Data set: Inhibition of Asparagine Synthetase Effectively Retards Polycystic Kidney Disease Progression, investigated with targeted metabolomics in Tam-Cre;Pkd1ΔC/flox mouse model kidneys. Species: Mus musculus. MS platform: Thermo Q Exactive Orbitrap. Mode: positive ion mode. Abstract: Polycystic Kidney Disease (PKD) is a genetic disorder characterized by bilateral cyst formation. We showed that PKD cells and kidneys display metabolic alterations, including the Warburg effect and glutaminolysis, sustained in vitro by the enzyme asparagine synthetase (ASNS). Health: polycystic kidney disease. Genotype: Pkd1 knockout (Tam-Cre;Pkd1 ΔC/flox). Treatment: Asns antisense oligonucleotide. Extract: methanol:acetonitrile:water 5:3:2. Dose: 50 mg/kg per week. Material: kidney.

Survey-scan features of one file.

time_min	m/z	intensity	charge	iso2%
2.11	574.277	8.6e4	-	-
2.11	771.610	7.4e4	-	-
2.11	302.306	1.5e6	1	26
2.11	91.054	1.3e6	-	-
2.11	765.526	7.6e5	-	-
2.11	76.075	7.2e5	-	-
2.11	101.071	4.5e5	-	-
2.11	580.361	4.4e5	1	-
2.11	816.591	4.1e5	-	-
2.11	91.055	3.9e5	-	-
2.11	212.237	2.9e5	-	-
2.11	432.238	2.0e5	-	-
2.11	76.075	2.0e5	-	-
2.11	76.326	1.7e5	-	-
2.11	466.222	1.4e5	-	-
2.11	778.539	1.4e5	1	-
2.11	397.324	1.2e5	-	-
2.11	506.360	1.2e5	-	-
2.11	420.764	1.0e5	-	-
2.11	225.060	8.4e4	-	-
2.11	109.065	8.2e4	-	-
2.11	415.261	8.1e4	-	-
2.11	282.152	7.7e4	-	-
2.11	283.263	6.5e4	-	-
2.11	774.601	6.4e4	-	-
2.11	124.087	9.9e5	-	-
2.11	154.990	9.8e5	1	-
2.11	472.342	4.9e5	1	-
2.11	750.544	3.0e5	1	-
2.11	748.528	2.9e5	-	-
2.11	351.283	2.5e5	-	-
2.11	151.112	2.0e5	-	-
2.11	550.278	1.8e5	-	-
2.11	195.174	1.3e5	-	-
2.11	821.624	1.1e5	-	-
2.11	114.091	6.4e4	-	-
2.11	162.076	5.8e4	-	-
2.12	331.248	1.5e6	1	-
2.12	791.542	8.8e5	1	-
2.12	788.617	7.5e5	-	-
2.12	295.227	5.1e5	-	-
2.12	353.230	4.9e5	-	-
2.12	744.590	4.0e5	-	-
2.12	313.237	3.8e5	-	-
2.12	279.093	3.1e5	-	-
2.12	303.174	2.8e5	-	-
2.12	78.175	2.6e5	-	-
2.12	151.075	2.5e5	-	-
2.12	855.573	1.5e5	1	-
2.12	153.127	1.0e5	-	-
2.12	840.589	5.6e4	-	-
2.12	206.067	5.4e5	-	-
2.12	854.570	1.5e5	-	-
2.12	770.606	1.3e5	-	-
2.12	185.154	1.2e5	-	-
2.12	579.361	1.0e5	-	-
2.12	754.537	1.0e5	-	-
2.12	193.122	9.6e4	-	-
2.12	345.227	8.9e4	-	-
2.13	242.284	2.0e5	-	-
2.13	557.348	1.4e5	-	-
2.13	535.335	1.3e5	2	-
2.13	192.138	1.2e5	-	-
2.13	573.032	1.0e5	-	-
2.13	858.601	6.5e4	-	-
2.13	493.786	1.0e5	-	-
2.13	181.122	7.0e4	-	-
2.13	299.306	6.4e4	-	-
2.14	513.322	1.4e5	-	-
2.14	468.368	1.3e5	-	-
2.14	407.756	1.2e5	-	-
2.14	548.371	7.0e4	-	-
2.14	167.999	5.9e4	-	-
2.14	327.215	5.9e4	-	-
2.14	706.538	4.6e5	-	-
2.14	342.278	3.8e5	2	-
2.14	300.290	3.4e5	1	-
2.14	174.128	2.6e5	-	-
2.14	491.309	1.9e5	2	-
2.14	767.578	1.9e5	-	-
2.14	558.421	1.8e5	-	-
2.14	348.326	1.6e5	-	-
2.14	84.510	1.4e5	-	-
2.14	334.310	1.1e5	-	-
2.14	89.842	1.1e5	-	-
2.14	484.384	9.2e4	-	-
2.14	659.482	7.6e4	2	-
2.14	782.523	7.5e4	-	-
2.14	87.838	6.6e4	-	-
2.14	440.358	6.5e4	-	-
2.15	701.559	1.5e6	1	-
2.15	787.605	1.2e6	-	-
2.15	89.731	5.1e5	-	-
2.15	88.066	4.7e5	-	-
2.15	733.558	4.3e5	-	-
2.15	311.185	3.8e5	-	-
2.15	386.327	2.9e5	-	-
2.15	469.296	2.1e5	2	-
2.15	471.774	1.2e5	-	-
2.15	87.401	1.2e5	-	-
2.15	550.387	9.2e4	-	-
2.15	876.532	8.0e4	-	-
2.15	563.377	7.9e4	-	-
2.15	411.740	6.6e4	-	-
2.15	201.644	6.4e4	-	-
2.15	399.348	6.3e4	-	-
2.15	396.332	6.3e4	-	-
2.15	89.619	1.0e6	-	-
2.15	832.586	9.8e5	-	-
2.15	834.601	8.9e5	1	-
2.15	198.185	7.0e5	-	-
2.15	178.123	4.6e5	-	-
2.15	299.183	4.4e5	1	-
2.15	329.005	4.2e5	-	-
2.15	327.008	3.9e5	-	-
2.15	762.592	3.6e5	-	-
2.15	277.201	3.3e5	-	-
2.15	266.284	3.0e5	1	-
2.15	474.358	2.9e5	1	-
2.15	544.338	2.8e5	1	-
2.15	171.138	2.8e5	-	-
2.15	294.227	2.6e5	-	-
2.15	288.641	2.0e5	-	-
2.15	225.196	2.0e5	-	-
2.15	777.563	1.1e5	-	-
2.15	378.243	9.6e4	-	-
2.15	152.995	8.0e4	-	-
2.15	608.393	7.6e4	-	-
2.15	77.952	6.6e4	-	-
2.15	87.288	5.6e4	-	-
2.16	387.193	6.7e5	1	-
2.16	194.154	5.5e5	1	-
2.16	76.039	4.3e5	-	-
2.16	103.087	2.5e5	-	-
2.16	594.377	2.3e5	-	-
2.16	88.076	2.1e5	-	-
2.16	832.505	1.3e5	-	-
2.16	102.092	1.1e5	-	-
2.16	409.175	8.6e4	-	-
2.16	322.259	8.1e4	-	-
2.16	156.077	8.0e4	-	-
2.16	486.363	7.5e4	-	-
2.16	77.999	5.9e4	-	-
2.16	393.286	5.4e5	1	-
2.16	376.259	3.1e5	-	-
2.16	398.241	1.8e5	-	-
2.16	788.480	1.4e5	-	-
2.16	421.317	1.1e5	-	-
2.16	199.180	1.0e5	-	-
2.16	384.323	9.6e4	-	-
2.16	256.300	1.9e5	-	-
2.16	744.453	1.8e5	1	-
2.16	351.785	9.9e4	-	-
2.16	284.295	7.3e4	-	-
2.16	442.337	7.1e4	-	-
2.17	432.238	6.7e5	1	-
2.17	458.254	2.9e5	-	-
2.17	437.193	2.6e5	-	-
2.17	700.427	2.1e5	1	-
2.17	149.023	2.0e5	-	-
2.17	460.270	1.9e5	-	-
2.17	223.097	1.9e5	-	-
2.17	494.254	1.7e5	-	-
2.17	254.284	1.3e5	-	-
2.17	235.133	9.7e4	-	-
2.17	272.295	7.2e4	-	-
2.17	807.524	7.1e4	-	-
2.17	200.972	6.0e4	-	-
2.17	177.055	3.5e5	-	-
2.17	656.401	2.0e5	1	-
2.17	177.127	1.3e5	-	-
2.17	249.206	1.3e5	-	-
2.17	295.190	1.3e5	-	-
2.17	419.756	1.1e5	-	-
2.17	528.411	8.9e4	-	-
2.17	127.112	7.3e4	-	-
2.17	135.081	5.8e4	-	-
2.18	330.337	2.0e5	-	-
2.18	612.374	1.6e5	1	-
2.18	271.188	1.3e5	-	-
2.18	255.196	5.5e4	-	-
2.18	172.170	2.4e5	-	-
2.18	622.408	2.3e5	1	-
2.18	412.342	1.5e5	-	-
2.18	568.349	1.3e5	-	-
2.18	84.510	1.3e5	-	-
2.18	317.189	1.0e5	-	-
2.18	161.987	8.5e4	-	-
2.18	536.504	7.8e4	-	-
2.18	227.201	7.5e4	-	-
2.18	630.479	7.1e4	-	-
2.18	378.744	6.0e4	-	-
2.18	234.097	5.6e4	-	-
2.19	298.347	4.1e5	1	-
2.19	318.316	1.6e5	-	-
2.19	450.358	7.4e5	1	-
2.19	99.014	1.1e5	-	-
2.19	524.322	7.6e4	-	-
2.19	586.453	5.9e4	-	-
2.19	373.295	5.8e4	-	-
